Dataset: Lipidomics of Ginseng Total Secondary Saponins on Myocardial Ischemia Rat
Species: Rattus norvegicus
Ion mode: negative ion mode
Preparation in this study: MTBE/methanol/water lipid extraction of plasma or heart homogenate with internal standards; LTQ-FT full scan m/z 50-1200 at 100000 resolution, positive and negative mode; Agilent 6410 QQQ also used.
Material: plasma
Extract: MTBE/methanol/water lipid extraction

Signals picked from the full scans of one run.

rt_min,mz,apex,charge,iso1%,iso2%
22.22,610.419,1.7e3,-,-,-
22.22,830.561,1.6e3,-,-,-
22.24,791.491,1.9e3,-,-,-
22.27,904.576,2.4e3,-,-,-
22.29,860.695,1.3e3,-,-,-
22.31,852.580,1.2e3,-,-,-
22.40,747.566,2.2e3,-,-,-
22.46,678.502,1.7e3,-,-,-
22.46,879.597,1.2e3,-,-,-
22.49,601.394,2.3e3,-,-,-
22.58,851.566,1.9e3,-,-,-
22.71,830.562,1.7e3,-,-,-
22.71,884.518,1.7e3,-,-,-
22.71,828.581,1.3e3,-,-,-
22.71,740.475,9.8e2,-,-,-
22.73,844.565,1.3e3,-,-,-
22.73,736.482,1.0e3,-,-,-
22.78,855.582,1.4e3,-,-,-
22.88,725.510,2.4e3,-,-,-
22.88,852.577,1.6e3,-,-,-
22.88,713.455,1.5e3,-,-,-
22.89,878.594,2.4e3,-,-,-
22.91,941.640,2.2e3,-,-,-
22.99,804.578,3.0e3,-,-,-
22.99,844.566,1.2e3,-,-,-
22.99,886.555,1.1e3,-,-,-
22.99,418.293,1.1e3,-,-,-
23.00,792.533,1.5e3,-,-,-
23.02,736.480,1.5e3,-,-,-
23.06,966.664,1.6e3,-,-,-
23.08,805.581,1.8e3,-,-,-
23.09,855.582,1.9e3,-,-,-
23.09,413.279,1.3e3,-,-,-
23.15,610.420,1.9e3,-,-,-
23.17,678.502,1.5e3,-,-,-
23.20,805.411,2.2e3,-,-,-
23.20,830.562,1.6e3,-,-,-
23.35,602.388,2.1e3,-,-,-
23.46,894.548,1.7e3,-,-,-
23.51,747.566,2.3e3,-,-,-
23.53,836.568,1.3e3,-,-,-
23.62,717.479,1.6e3,-,-,-
23.68,860.697,1.2e3,-,-,-
23.75,791.492,1.8e3,-,-,-
23.75,713.458,1.7e3,-,-,-
23.77,628.414,1.3e3,-,-,-
23.79,828.582,1.0e3,-,-,-
23.88,713.442,9.8e2,-,-,-
